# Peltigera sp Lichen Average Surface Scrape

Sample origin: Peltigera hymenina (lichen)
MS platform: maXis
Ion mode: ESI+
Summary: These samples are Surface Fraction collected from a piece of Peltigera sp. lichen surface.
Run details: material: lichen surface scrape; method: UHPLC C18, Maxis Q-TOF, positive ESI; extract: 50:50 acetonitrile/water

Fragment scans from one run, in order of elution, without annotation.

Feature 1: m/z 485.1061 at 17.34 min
{"m_z": [141.0535, 204.1129, 205.1407, 208.0329, 213.1016, 219.0907, 227.1502, 251.1540, 261.8094, 271.1109, 301.2040, 337.1246, 339.1595, 340.3519, 345.1606, 363.3163, 366.9904, 377.2594, 441.2907, 448.8656, 465.3417, 476.2807, 481.2498, 481.7870, 482.2876, 482.3658, 483.3383, 485.1084], "y": [390, 343, 399, 380, 371, 343, 473, 343, 436, 334, 427, 408, 454, 371, 436, 371, 380, 557, 399, 334, 343, 408, 390, 417, 399, 510, 371, 10000]}

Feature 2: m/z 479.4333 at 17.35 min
{"m_z": [103.9248, 159.0809, 225.1299, 269.0894, 276.1151, 311.3118, 322.3328, 323.1986, 334.8845, 339.1705, 346.3189, 362.2776, 371.9754, 412.8883, 421.3549, 423.3757, 441.1778, 441.2904, 442.2570, 450.2498, 461.3401, 461.4264, 462.4359, 468.6924, 477.1890, 477.3237, 477.4075, 479.4377], "y": [1025, 876, 2244, 876, 1047, 1004, 919, 1111, 919, 1175, 983, 940, 1175, 940, 1774, 1432, 919, 1196, 1154, 1154, 897, 4851, 1666, 1218, 876, 876, 1389, 10000]}

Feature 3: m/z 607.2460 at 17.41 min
{"m_z": [159.1313, 173.0803, 191.9173, 217.0952, 221.1996, 265.0985, 301.0007, 337.1397, 377.2574, 410.0144, 447.2057, 465.3741, 469.3648, 501.2286, 505.7930, 515.5893, 519.2374, 530.2444, 547.2233, 548.2230, 567.0933, 579.2535, 580.2485, 604.3979, 604.8373, 605.3095, 605.4071, 607.2520], "y": [557, 794, 577, 711, 526, 598, 505, 505, 485, 485, 866, 505, 721, 577, 485, 546, 1846, 526, 1804, 681, 546, 1443, 588, 557, 526, 546, 907, 10000]}

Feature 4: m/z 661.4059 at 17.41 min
{"m_z": [142.9369, 149.1324, 158.9531, 179.0865, 187.1413, 222.1130, 261.1307, 263.1429, 274.1053, 301.1112, 328.9707, 335.1913, 363.1841, 372.1756, 376.2452, 377.2705, 385.1811, 462.2566, 476.2760, 589.3470, 590.3603, 591.3397, 593.4422, 607.3412, 633.4409, 646.5524, 659.1082, 661.4111], "y": [861, 963, 861, 1004, 1004, 861, 1700, 1660, 984, 1045, 984, 984, 1004, 1025, 1086, 1086, 1004, 2479, 1353, 2971, 1681, 1188, 901, 881, 942, 942, 881, 10000]}

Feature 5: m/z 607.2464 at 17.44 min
{"m_z": [173.0774, 174.0809, 188.1060, 333.2071, 336.9268, 342.3114, 359.0435, 411.3080, 469.3551, 470.3824, 474.2001, 475.2039, 497.7310, 512.4788, 519.2352, 547.2314, 548.2249, 548.8181, 550.6147, 569.5639, 575.3886, 579.2593, 580.2609, 591.3575, 603.4756, 605.2910, 605.3964, 607.2534], "y": [765, 505, 421, 375, 390, 474, 383, 390, 497, 528, 528, 497, 383, 390, 2135, 1407, 421, 383, 413, 413, 375, 1599, 1140, 367, 375, 451, 536, 10000]}

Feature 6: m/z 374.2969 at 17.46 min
{"m_z": [155.0873, 157.1065, 158.9606, 177.1230, 187.1522, 208.9126, 212.1383, 217.0834, 222.1299, 232.7430, 246.2265, 246.8015, 269.9326, 293.9530, 305.1520, 317.2186, 356.1781, 368.3265, 370.2006, 372.3444, 374.3004], "y": [916, 550, 565, 703, 657, 580, 565, 1298, 840, 916, 687, 779, 870, 703, 992, 641, 611, 672, 703, 580, 10000]}

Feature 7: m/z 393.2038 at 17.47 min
{"m_z": [139.1478, 149.0210, 157.1015, 159.0584, 179.0887, 199.0043, 207.1098, 209.0247, 211.1480, 221.1323, 233.2291, 234.1236, 249.1679, 252.1742, 253.1993, 302.2000, 309.2191, 313.2888, 318.2901, 321.7009, 324.0506, 336.8911, 375.3156, 376.2951, 379.9876, 383.8072, 390.2051, 393.2083], "y": [605, 659, 1183, 739, 578, 484, 591, 605, 471, 551, 739, 524, 551, 672, 524, 565, 659, 551, 618, 591, 497, 551, 511, 524, 712, 484, 484, 10000]}

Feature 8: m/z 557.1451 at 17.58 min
{"m_z": [110.1030, 123.1184, 161.1181, 183.1329, 217.1123, 226.9581, 251.1759, 285.0227, 289.2350, 333.1927, 374.1009, 379.3858, 386.8344, 403.8104, 424.9090, 433.3198, 453.2953, 456.3121, 465.0880, 480.9089, 495.3635, 526.8434, 539.4122, 553.3832, 554.3744, 554.8592, 555.3497, 557.1486], "y": [583, 446, 457, 480, 491, 468, 526, 594, 526, 446, 457, 446, 617, 491, 457, 457, 640, 811, 491, 480, 446, 606, 594, 972, 537, 446, 903, 10000]}

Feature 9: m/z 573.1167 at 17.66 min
{"m_z": [137.1410, 234.9503, 242.9246, 263.1841, 296.8993, 303.2882, 308.9050, 320.8491, 361.3705, 373.1562, 379.3681, 397.3945, 403.1126, 415.4197, 421.2427, 422.2401, 428.5042, 503.1075, 507.3784, 528.4505, 534.0933, 559.2915, 566.6823, 570.3698, 571.3286, 571.4023, 571.4559, 571.5063], "y": [7145, 7284, 5000, 6288, 5570, 6144, 7284, 5431, 10000, 5570, 5570, 5431, 6427, 4858, 5715, 5287, 5145, 5431, 6572, 6427, 5860, 5145, 5000, 5860, 4001, 4572, 4430, 6144]}

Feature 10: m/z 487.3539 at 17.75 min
{"m_z": [91.0541, 171.0053, 178.9772, 189.0170, 208.9965, 210.9982, 211.1283, 237.0447, 303.2050, 307.1095, 321.2842, 330.6703, 339.3587, 349.1930, 351.7304, 357.3369, 365.2056, 387.2002, 395.9872, 419.3249, 442.3004, 449.2974, 451.1810, 453.3312, 465.3261, 485.2824, 485.3341, 487.3612], "y": [751, 628, 768, 733, 803, 681, 733, 646, 681, 751, 751, 628, 611, 751, 890, 715, 646, 681, 751, 1047, 611, 628, 786, 890, 733, 506, 541, 10000]}

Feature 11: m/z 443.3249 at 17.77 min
{"m_z": [125.1322, 129.9535, 149.0421, 149.0935, 150.0477, 152.1665, 158.9581, 169.0972, 189.1206, 242.9240, 257.9627, 299.0563, 303.1939, 324.3159, 341.0266, 342.0185, 344.9942, 359.0272, 360.0294, 360.0804, 361.0305, 374.9800, 427.3214, 429.0877, 430.0892, 431.0740, 441.2878, 441.3457], "y": [2094, 2350, 6840, 2307, 3163, 2180, 2009, 2564, 2136, 2009, 2521, 2436, 2307, 2009, 4873, 2735, 2009, 8205, 5385, 2051, 2009, 2051, 2993, 8933, 2223, 3890, 10000, 3332]}

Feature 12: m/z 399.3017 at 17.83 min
{"m_z": [145.0961, 149.1348, 151.0881, 199.0774, 202.9036, 212.2717, 213.1981, 229.1980, 241.1930, 249.7275, 257.9051, 265.9742, 273.1831, 289.2154, 299.1606, 299.1997, 301.1357, 329.2262, 351.3714, 357.1404, 378.7743, 379.3102, 393.8939, 395.9467, 396.3547, 397.3172, 397.3760, 397.4849], "y": [5467, 6933, 6802, 5868, 5733, 6667, 6269, 6134, 6400, 8272, 5467, 4934, 5467, 6535, 6535, 5201, 10000, 5467, 5201, 6269, 6933, 5066, 5201, 5868, 7334, 5336, 6269, 7469]}

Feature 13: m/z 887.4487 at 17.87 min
{"m_z": [155.1119, 226.9432, 229.0861, 248.1475, 294.9396, 299.1913, 308.0892, 323.1085, 341.1674, 396.2471, 410.2716, 412.1322, 455.2111, 455.3195, 469.2353, 519.3281, 571.1425, 592.2586, 606.2908, 609.2840, 642.3020, 692.3307, 835.5046, 866.4324, 872.8807, 885.0090, 885.6229, 887.4538], "y": [1002, 1177, 1089, 959, 937, 1351, 850, 980, 1046, 1089, 893, 959, 1482, 1177, 893, 980, 915, 980, 872, 937, 1177, 1177, 1089, 893, 980, 1024, 1547, 10000]}

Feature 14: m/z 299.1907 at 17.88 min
{"m_z": [154.0679, 184.8938, 185.0995, 190.9618, 220.2121, 230.9492, 238.2223, 239.1728, 257.2537, 263.2289, 280.1620, 282.2346, 283.1764, 297.1595, 299.1952], "y": [934, 889, 820, 911, 956, 865, 956, 1116, 934, 1025, 980, 889, 547, 911, 10000]}

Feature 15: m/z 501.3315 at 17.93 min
{"m_z": [52.0002, 76.9489, 154.0878, 158.9656, 161.1285, 226.9483, 227.1055, 256.2870, 279.2097, 286.8609, 288.2447, 292.7905, 294.9349, 320.8697, 356.2495, 371.1663, 385.9704, 413.8519, 437.2377, 439.3073, 457.3607, 463.1936, 467.2978, 473.3581, 498.3007, 498.4411, 499.2048, 501.3376], "y": [622, 731, 606, 731, 715, 1866, 591, 669, 871, 606, 622, 576, 622, 576, 669, 638, 591, 653, 700, 638, 653, 669, 715, 606, 653, 980, 746, 10000]}

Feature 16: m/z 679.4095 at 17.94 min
{"m_z": [86.0923, 136.0638, 158.9681, 173.0829, 200.9501, 225.0376, 229.1859, 256.1277, 262.1254, 263.2254, 329.1656, 368.1890, 387.1053, 387.3598, 403.1875, 407.3064, 471.1436, 495.5941, 596.9576, 643.4030, 658.6431, 663.4226, 675.6746, 676.4890, 677.4272, 677.5065, 677.5616, 679.4157], "y": [732, 857, 654, 1168, 670, 670, 717, 779, 763, 670, 966, 654, 638, 717, 717, 826, 701, 748, 966, 857, 763, 732, 763, 701, 1215, 841, 779, 10000]}

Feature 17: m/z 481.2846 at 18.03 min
{"m_z": [106.0481, 168.1414, 226.1473, 292.8254, 316.8792, 318.2448, 321.3223, 352.1861, 355.2237, 356.2232, 377.9661, 387.3257, 395.2945, 399.9897, 415.9531, 421.3480, 424.7879, 439.0417, 461.4261, 462.4207, 463.5420, 475.7745, 477.2256, 478.3104, 479.2727, 479.3381, 479.4376, 481.2910], "y": [339, 354, 332, 369, 332, 384, 1299, 339, 1771, 472, 509, 332, 362, 332, 435, 864, 421, 384, 1240, 1070, 325, 450, 362, 362, 369, 568, 1904, 10000]}

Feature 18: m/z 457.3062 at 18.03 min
{"m_z": [111.0433, 125.1280, 131.0862, 137.0571, 149.1343, 172.9839, 173.0756, 175.1108, 218.1939, 219.2103, 227.1457, 230.2182, 231.1372, 279.2338, 297.2232, 299.9388, 311.2919, 315.2317, 316.2246, 333.2415, 344.3009, 393.2148, 414.3755, 419.2884, 419.3373, 435.9194, 455.3138, 457.3119], "y": [878, 778, 745, 679, 778, 729, 679, 911, 729, 828, 844, 679, 1027, 944, 844, 762, 795, 6323, 911, 1622, 844, 828, 1093, 778, 712, 944, 3279, 10000]}

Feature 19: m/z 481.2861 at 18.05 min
{"m_z": [125.1058, 153.0668, 167.0541, 215.1354, 217.1086, 241.1968, 255.0149, 263.2747, 285.9961, 315.7784, 321.3227, 355.2242, 356.2283, 369.8457, 421.3535, 421.4023, 423.4026, 424.3779, 445.7779, 455.3321, 461.4281, 462.4234, 464.4982, 477.3428, 479.2904, 479.3443, 479.4374, 481.2922], "y": [120, 125, 122, 116, 196, 111, 118, 109, 122, 157, 185, 1016, 612, 155, 152, 113, 141, 139, 120, 141, 448, 118, 155, 113, 231, 210, 1395, 10000]}

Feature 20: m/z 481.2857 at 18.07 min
{"m_z": [113.0910, 123.1519, 225.1396, 289.2559, 317.1372, 321.3269, 321.3906, 335.9859, 337.0264, 355.2217, 356.2256, 373.2339, 389.2544, 397.0367, 421.3542, 429.3319, 433.5073, 441.2897, 447.1727, 461.4308, 462.4285, 463.4265, 464.2610, 478.4242, 479.2797, 479.3727, 479.4399, 481.2910], "y": [153, 176, 211, 153, 150, 205, 144, 136, 179, 1466, 211, 139, 159, 153, 205, 150, 159, 185, 139, 667, 228, 199, 136, 136, 427, 185, 1403, 10000]}

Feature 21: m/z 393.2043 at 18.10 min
{"m_z": [125.1276, 141.0727, 155.0874, 157.0967, 174.0297, 179.1315, 193.1048, 209.0768, 213.1689, 221.1291, 223.1518, 223.2053, 224.1489, 232.1758, 251.1735, 269.1992, 271.2072, 311.0771, 323.0986, 328.0618, 363.6852, 373.1978, 376.3089, 377.3194, 379.1969, 390.3134, 391.2283, 393.2100], "y": [473, 473, 404, 444, 493, 503, 454, 444, 414, 424, 503, 483, 552, 464, 582, 424, 473, 513, 414, 483, 483, 533, 631, 868, 414, 434, 434, 10000]}

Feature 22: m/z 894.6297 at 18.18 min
{"m_z": [171.1485, 219.2182, 230.1185, 347.1096, 355.2259, 373.2369, 383.3014, 393.2068, 404.9048, 436.3365, 437.3415, 439.4378, 464.3735, 477.3250, 479.2876, 480.3438, 481.2901, 482.2964, 483.2999, 483.3890, 486.2903, 540.2609, 541.2143, 562.1004, 761.4460, 823.5408, 831.3879, 879.6856], "y": [379, 346, 387, 486, 1227, 354, 379, 354, 371, 4968, 865, 371, 387, 396, 354, 560, 10000, 3782, 898, 379, 387, 387, 404, 379, 387, 527, 379, 387]}

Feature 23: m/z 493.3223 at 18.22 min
{"m_z": [107.0796, 151.1080, 151.1496, 155.0728, 161.0986, 196.1178, 210.9896, 239.1270, 365.2741, 403.3405, 420.3486, 425.1489, 431.3395, 445.3322, 450.2954, 452.3191, 455.3178, 465.3395, 466.3422, 469.3493, 471.1880, 475.3099, 477.4517, 490.3412, 490.3940, 491.3351, 491.3995, 493.3291], "y": [699, 857, 752, 961, 1206, 857, 699, 752, 752, 787, 734, 1556, 944, 839, 804, 699, 961, 1171, 874, 717, 857, 717, 787, 1573, 682, 1626, 979, 10000]}

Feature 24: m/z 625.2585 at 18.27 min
{"m_z": [165.1224, 200.9440, 236.1569, 252.1431, 311.2899, 312.3118, 340.3521, 356.1939, 421.1854, 422.2361, 449.2746, 451.2132, 465.2218, 479.2407, 487.3705, 493.2511, 494.2615, 509.2099, 521.2596, 522.2845, 537.2512, 538.2507, 540.2654, 547.2263, 548.2286, 548.2762, 565.2380, 566.2261], "y": [4668, 3482, 3555, 3408, 7408, 3408, 8743, 3777, 3851, 4372, 5332, 4073, 4963, 5332, 3704, 6665, 4592, 3704, 6890, 3851, 7702, 7262, 4223, 4000, 3631, 3631, 10000, 6890]}

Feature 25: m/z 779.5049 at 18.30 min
{"m_z": [45.9780, 129.9855, 144.1031, 184.0741, 191.0996, 191.1712, 222.1026, 226.9471, 227.1301, 303.2292, 307.1479, 321.1664, 339.3000, 349.2636, 367.2739, 415.2631, 498.0132, 508.9503, 519.3076, 648.4885, 672.4105, 690.8940, 710.4501, 752.4818, 775.5340, 776.5394, 777.4909, 779.5150], "y": [863, 843, 902, 2216, 1059, 883, 980, 1216, 883, 941, 1020, 863, 902, 823, 863, 883, 843, 1039, 1235, 1020, 883, 843, 863, 922, 1078, 2412, 1294, 10000]}

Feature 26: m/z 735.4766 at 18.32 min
{"m_z": [84.0402, 158.9621, 218.1004, 295.0981, 325.2235, 325.2816, 329.2315, 362.9157, 365.3160, 437.3792, 443.3100, 456.3157, 497.3658, 498.3534, 528.4141, 563.3801, 563.4746, 573.3875, 597.4786, 630.9852, 672.9063, 715.5471, 727.1417, 732.6965, 733.4186, 733.4617, 733.5431, 735.4844], "y": [1188, 911, 990, 872, 872, 872, 812, 931, 1050, 792, 931, 1406, 1109, 911, 931, 792, 990, 872, 1050, 931, 792, 792, 950, 792, 1327, 812, 1168, 10000]}

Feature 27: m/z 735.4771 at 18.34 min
{"m_z": [129.9863, 139.1125, 164.0062, 167.9783, 182.8885, 217.1039, 225.0107, 226.9458, 254.0963, 284.0059, 290.8898, 309.2715, 380.3097, 474.4022, 501.1794, 510.4048, 572.5330, 597.4925, 638.1078, 657.6166, 661.6806, 680.3804, 690.4162, 714.5444, 715.7068, 732.5381, 733.8423, 735.4844], "y": [822, 1090, 784, 784, 841, 1320, 994, 2544, 918, 822, 898, 803, 880, 918, 937, 803, 841, 937, 898, 841, 803, 994, 898, 1262, 822, 841, 841, 10000]}

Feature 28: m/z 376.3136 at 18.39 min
{"m_z": [112.1113, 119.0912, 143.9217, 153.0595, 158.9636, 194.9518, 205.0846, 239.0533, 243.9339, 254.1767, 268.9796, 279.1874, 299.7115, 327.0468, 331.3079, 363.1779], "y": [5286, 5429, 5000, 6571, 6143, 5714, 5286, 5714, 6143, 10000, 6857, 5571, 6286, 5000, 6143, 6143]}

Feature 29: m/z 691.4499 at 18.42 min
{"m_z": [112.1199, 115.0865, 139.1108, 176.0421, 187.0741, 207.1308, 214.9839, 231.0982, 333.1331, 337.1374, 359.1760, 376.3240, 401.9433, 422.8792, 430.2290, 434.8901, 502.7112, 508.8570, 547.4705, 590.3987, 620.5406, 625.3693, 625.5688, 627.0527, 642.3209, 646.4387, 687.4208, 688.4568], "y": [9180, 7540, 9510, 7375, 6885, 6720, 8195, 7540, 10000, 6720, 6720, 9180, 6555, 7215, 6885, 6720, 6720, 7050, 7375, 8195, 7870, 6555, 7870, 7540, 7215, 7705, 7540, 6885]}

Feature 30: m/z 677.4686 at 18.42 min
{"m_z": [129.9858, 158.9626, 173.0753, 174.9400, 184.0726, 203.0349, 261.1543, 309.1925, 331.1996, 421.3865, 446.3752, 449.9398, 472.3604, 473.2260, 479.3593, 483.0925, 483.2456, 508.3723, 535.4658, 536.4788, 601.4377, 608.4912, 659.6373, 660.3276, 674.6072, 675.3068, 675.4280, 675.6547], "y": [4769, 4113, 4674, 5047, 3927, 4392, 4392, 5142, 3927, 4018, 4674, 4113, 4205, 4956, 4861, 4113, 4300, 4300, 6355, 10000, 4392, 4018, 4582, 4113, 4113, 4018, 4205, 5608]}

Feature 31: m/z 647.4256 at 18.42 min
{"m_z": [116.0720, 158.9665, 163.1085, 167.1392, 204.1681, 205.0678, 209.2070, 217.1001, 226.9549, 243.9343, 264.2675, 277.2091, 293.1768, 305.1495, 309.2030, 311.2995, 313.1740, 362.9504, 376.3155, 395.2556, 476.9656, 496.2435, 572.1643, 578.4091, 580.4734, 645.2095, 645.4025, 645.4757], "y": [3555, 3471, 4711, 3471, 4049, 3224, 3305, 3471, 10000, 4049, 3305, 3471, 4628, 4297, 4544, 3555, 3885, 4875, 8099, 3802, 3305, 4049, 4628, 3388, 4213, 4380, 3635, 3885]}

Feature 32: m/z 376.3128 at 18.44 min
{"m_z": [119.0824, 159.1141, 197.9897, 207.7897, 211.2585, 211.8461, 213.8352, 217.1074, 218.0204, 224.1493, 261.9456, 291.0196, 292.9309, 306.1580, 309.1989, 309.8117, 327.8821, 358.3565, 359.0584, 376.3183], "y": [416, 724, 487, 499, 487, 582, 701, 582, 475, 653, 451, 713, 475, 475, 416, 606, 499, 487, 439, 10000]}

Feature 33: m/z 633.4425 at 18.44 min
{"m_z": [158.9651, 189.0881, 217.0960, 226.9536, 240.0975, 252.9782, 266.1047, 267.0276, 283.2625, 284.3456, 339.1681, 362.9218, 364.9432, 430.9193, 455.2700, 498.8797, 510.9324, 562.4591, 569.3339, 591.3846, 595.5107, 599.8901, 617.0488, 630.2063, 630.4036, 630.8550, 631.3550, 633.4512], "y": [1780, 556, 834, 1599, 779, 612, 640, 709, 682, 612, 556, 668, 626, 1113, 570, 556, 668, 640, 598, 570, 570, 751, 584, 556, 598, 584, 1210, 10000]}

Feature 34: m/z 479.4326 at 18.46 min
{"m_z": [120.8852, 147.0060, 196.1592, 215.0969, 217.1070, 219.8636, 299.1390, 314.2269, 318.2335, 321.3260, 322.3119, 322.3369, 323.1772, 353.8008, 355.2549, 385.9472, 414.3463, 419.8664, 421.3668, 441.3147, 458.1104, 461.4300, 462.4352, 477.1203, 477.3377, 477.3999, 477.8292, 479.4384], "y": [922, 966, 1281, 944, 1191, 966, 944, 1011, 1078, 2876, 1034, 1304, 989, 1101, 966, 1011, 966, 989, 1528, 966, 1213, 4136, 2045, 966, 1371, 1124, 1056, 10000]}

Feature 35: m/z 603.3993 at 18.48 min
{"m_z": [44.9366, 126.0512, 154.8894, 158.9610, 173.0775, 211.1395, 226.9480, 250.1808, 265.9598, 277.1385, 293.2098, 329.2633, 362.9276, 371.1588, 373.2785, 400.2557, 414.2936, 455.5113, 507.3746, 534.9390, 537.3493, 551.7986, 585.4980, 600.4357, 600.8791, 601.4590, 601.5312, 603.4070], "y": [465, 416, 505, 1327, 2336, 446, 535, 495, 1139, 574, 455, 525, 505, 485, 455, 555, 436, 525, 465, 485, 426, 446, 426, 465, 535, 732, 782, 10000]}

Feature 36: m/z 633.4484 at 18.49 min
{"m_z": [115.8851, 158.9639, 168.0946, 181.8240, 189.0112, 190.0140, 213.1427, 217.1024, 220.0585, 226.9514, 239.2312, 254.0172, 258.1738, 264.1694, 272.0265, 353.0712, 362.9275, 388.3832, 529.4887, 537.1971, 565.2513, 569.3329, 607.3512, 631.1033, 631.1740, 631.4401, 631.4601, 633.4532], "y": [928, 1857, 907, 949, 949, 1182, 1013, 1266, 865, 1962, 865, 865, 1034, 1076, 1013, 949, 1434, 928, 992, 1498, 928, 1034, 907, 1561, 2216, 1202, 1941, 10000]}

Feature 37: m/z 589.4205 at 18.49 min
{"m_z": [164.9176, 173.0778, 205.1098, 226.9518, 239.0188, 253.2058, 274.1644, 278.0704, 300.2830, 307.2067, 330.7421, 371.1473, 386.1780, 388.8540, 407.2906, 411.3611, 419.2997, 447.3749, 451.2942, 453.1567, 456.8349, 480.2469, 506.9532, 519.2885, 587.3822, 587.4272, 587.5096, 589.4244], "y": [674, 642, 739, 722, 770, 770, 674, 754, 706, 754, 674, 770, 722, 963, 851, 1830, 931, 658, 658, 722, 835, 690, 787, 658, 1300, 1091, 818, 10000]}

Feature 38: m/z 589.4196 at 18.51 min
{"m_z": [145.9558, 173.0765, 217.0985, 221.1643, 224.1103, 226.9522, 235.0629, 261.1696, 279.0006, 297.0876, 319.3105, 355.0526, 430.4094, 430.9133, 456.2978, 517.2227, 522.9919, 525.3022, 539.5527, 541.5934, 555.8318, 562.9259, 569.7988, 586.8574, 587.3018, 587.4086, 587.4764, 587.5541], "y": [3333, 5305, 3945, 3469, 3537, 2925, 2721, 3537, 3741, 2790, 3265, 2652, 2721, 2721, 3129, 3129, 3265, 2925, 3265, 3060, 3945, 4353, 2721, 3060, 2925, 2790, 10000, 4762]}

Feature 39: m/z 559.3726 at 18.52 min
{"m_z": [135.1205, 173.0779, 217.1072, 264.9271, 265.9550, 289.1074, 313.9237, 369.2902, 373.3518, 377.3235, 420.1563, 426.1544, 439.2746, 457.3188, 493.1299, 517.3358, 529.3654, 535.1097, 536.8838, 539.3770, 543.4850, 545.5267, 551.8551, 556.4268, 557.3511, 557.4343, 557.4849, 559.3806], "y": [701, 649, 718, 649, 684, 701, 752, 906, 667, 957, 786, 1316, 974, 667, 718, 667, 667, 701, 837, 872, 752, 854, 820, 1111, 1709, 735, 752, 10000]}

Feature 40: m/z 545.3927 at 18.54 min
{"m_z": [163.1470, 177.1287, 185.8859, 191.1821, 201.1642, 209.0856, 246.1615, 257.0688, 289.1584, 337.2646, 342.3240, 391.2603, 399.2005, 407.3635, 444.2196, 488.3200, 489.2881, 505.3599, 507.3465, 507.3829, 508.3775, 525.4212, 527.4551, 543.1143, 543.2256, 543.3203, 543.3643, 543.4038], "y": [4287, 4796, 6122, 4082, 4796, 4695, 3878, 4896, 3776, 4387, 5204, 4591, 5100, 4491, 5100, 4183, 4287, 4183, 4082, 10000, 5713, 4183, 4387, 4287, 4082, 7448, 5918, 10000]}

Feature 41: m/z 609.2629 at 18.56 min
{"m_z": [173.0757, 226.9439, 239.0900, 336.9224, 355.0689, 452.2154, 475.2057, 476.2209, 478.2330, 485.2404, 494.2679, 499.2011, 503.2395, 504.1928, 515.2492, 518.2180, 521.2356, 531.2343, 532.2463, 535.2214, 550.2525, 559.2288, 560.2474, 577.2389, 577.8653, 591.2591, 607.2979, 609.2703], "y": [328, 237, 274, 195, 257, 220, 226, 198, 319, 373, 297, 189, 413, 209, 266, 195, 240, 1003, 427, 254, 399, 480, 263, 314, 266, 608, 300, 10000]}

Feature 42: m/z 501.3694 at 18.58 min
{"m_z": [87.0519, 125.8283, 158.9584, 159.9691, 184.8916, 199.0613, 209.0947, 225.1818, 226.9491, 266.9792, 290.1853, 351.1340, 362.9242, 364.9361, 393.9670, 425.3465, 430.9102, 436.3272, 437.2304, 443.3482, 456.3925, 459.3012, 460.3000, 473.6935, 497.8274, 498.3730, 499.3351, 501.3748], "y": [633, 518, 950, 734, 1036, 518, 705, 547, 1597, 518, 518, 547, 1079, 604, 518, 590, 662, 820, 576, 676, 532, 547, 547, 590, 705, 561, 576, 10000]}

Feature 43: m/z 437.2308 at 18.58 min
{"m_z": [58.0712, 132.9869, 144.8163, 149.0260, 161.1266, 163.0372, 189.8830, 204.1196, 213.1870, 233.1480, 251.1805, 274.0829, 278.2173, 299.2766, 326.2196, 334.2382, 359.3418, 365.2175, 371.1719, 379.2330, 383.2241, 388.8475, 395.2673, 418.3683, 421.3536, 421.3904, 423.3579, 437.2327], "y": [761, 761, 844, 864, 803, 782, 1049, 761, 761, 741, 782, 926, 885, 1029, 803, 782, 823, 782, 2263, 761, 782, 1029, 782, 803, 1543, 926, 947, 10000]}

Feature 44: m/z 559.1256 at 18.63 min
{"m_z": [183.1496, 205.1640, 226.9542, 243.1352, 270.0082, 281.9238, 293.7145, 322.1191, 325.2775, 352.8956, 380.9509, 384.7635, 401.0606, 413.1885, 432.7993, 453.2544, 460.4994, 479.1834, 482.1551, 496.4503, 500.2759, 516.0688, 520.3823, 543.1090, 551.0978, 557.3890, 557.4193, 559.1313], "y": [257, 257, 257, 358, 304, 263, 251, 280, 257, 286, 286, 424, 322, 263, 275, 304, 280, 263, 280, 304, 251, 251, 280, 292, 280, 275, 513, 10000]}

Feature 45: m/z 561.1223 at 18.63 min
{"m_z": [183.1685, 213.0062, 271.0033, 302.0620, 331.1623, 341.1830, 367.2467, 373.2517, 408.9957, 409.7286, 430.2895, 462.3635, 474.5502, 499.2747, 505.4801, 516.2000, 524.9189, 539.1504, 546.9937, 547.7015, 557.8842, 558.3319, 558.4108, 558.9048, 559.1301, 559.3804, 559.5433, 561.1298], "y": [278, 324, 317, 331, 304, 284, 284, 284, 298, 317, 284, 278, 304, 324, 284, 397, 284, 304, 298, 304, 284, 331, 298, 331, 10000, 5430, 364, 3809]}

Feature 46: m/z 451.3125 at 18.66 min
{"m_z": [109.9864, 126.9332, 150.0636, 174.0874, 183.0634, 208.9904, 243.9303, 252.1365, 284.2914, 323.2274, 324.2487, 326.0964, 328.8337, 354.2915, 363.2487, 363.8939, 364.8475, 371.1675, 377.3233, 405.8419, 431.3553, 437.1411, 448.2468, 448.3016, 448.3395, 449.2976, 449.3556, 451.3174], "y": [309, 360, 386, 368, 480, 300, 386, 334, 317, 394, 334, 471, 428, 386, 300, 317, 351, 814, 394, 386, 334, 497, 377, 386, 326, 677, 548, 10000]}

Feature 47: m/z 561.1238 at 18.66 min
{"m_z": [109.1073, 110.0574, 129.9853, 145.1058, 157.0867, 167.0717, 211.1193, 214.1085, 237.9400, 317.9070, 358.2436, 383.3281, 388.4656, 475.3526, 495.3509, 510.0457, 511.8543, 513.3702, 520.2097, 520.3005, 521.4579, 540.8014, 552.6687, 559.0364, 559.1317, 559.3824, 559.4817, 561.1272], "y": [497, 414, 405, 396, 432, 396, 432, 460, 396, 377, 405, 405, 396, 377, 405, 396, 377, 451, 405, 451, 442, 515, 396, 442, 10000, 5391, 561, 6470]}

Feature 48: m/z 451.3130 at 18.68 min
{"m_z": [151.0664, 173.0774, 189.1566, 196.9129, 228.9665, 279.7395, 323.2388, 341.2459, 342.9504, 371.1518, 380.3611, 383.0131, 397.3905, 413.2721, 424.4145, 435.2587, 435.6949, 449.2803, 449.3291, 449.3735, 451.3185], "y": [420, 468, 456, 444, 468, 504, 360, 528, 468, 432, 480, 504, 444, 540, 444, 671, 612, 528, 540, 384, 10000]}

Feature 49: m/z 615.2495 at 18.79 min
{"m_z": [122.0940, 158.9609, 159.9686, 217.0965, 226.9491, 245.1349, 256.0867, 273.1308, 293.1418, 368.2811, 405.9182, 479.1988, 485.4079, 487.4140, 510.1844, 510.2324, 511.1928, 525.2064, 526.2240, 536.4872, 539.2399, 540.1307, 540.2422, 541.2531, 613.3737, 613.5337, 613.6266, 615.2538], "y": [906, 793, 825, 1343, 2297, 696, 760, 712, 777, 922, 858, 712, 696, 728, 971, 1213, 679, 842, 679, 809, 10000, 809, 3689, 1262, 696, 760, 874, 3916]}

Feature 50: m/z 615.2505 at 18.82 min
{"m_z": [123.0967, 173.0909, 174.1452, 217.1098, 221.1937, 226.9562, 261.2306, 266.1789, 342.1836, 380.2790, 402.2971, 408.9794, 409.2049, 460.2772, 480.9669, 510.1973, 520.3185, 539.2377, 540.2464, 541.2495, 568.9673, 583.2406, 584.2658, 587.7011, 612.4053, 612.8968, 613.5362, 615.2544], "y": [1255, 1004, 1088, 1820, 1004, 1589, 963, 1067, 1088, 1318, 1213, 963, 879, 983, 1130, 1298, 941, 10000, 5273, 1799, 983, 3137, 983, 1151, 963, 920, 920, 4666]}

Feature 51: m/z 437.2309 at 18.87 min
{"m_z": [63.0608, 149.0185, 170.0877, 175.1450, 188.0614, 189.1593, 262.2743, 296.7689, 302.6956, 315.2408, 320.8597, 337.1330, 339.3329, 339.3623, 339.9088, 358.3647, 367.2776, 371.1675, 380.3222, 420.3770, 421.3614, 434.1258, 434.3203, 434.7522, 435.2296, 435.3112, 435.3657, 437.2352], "y": [710, 868, 848, 710, 769, 947, 809, 769, 986, 868, 769, 730, 848, 947, 848, 1085, 2190, 2307, 908, 730, 1637, 1085, 1342, 927, 1085, 1322, 1105, 10000]}
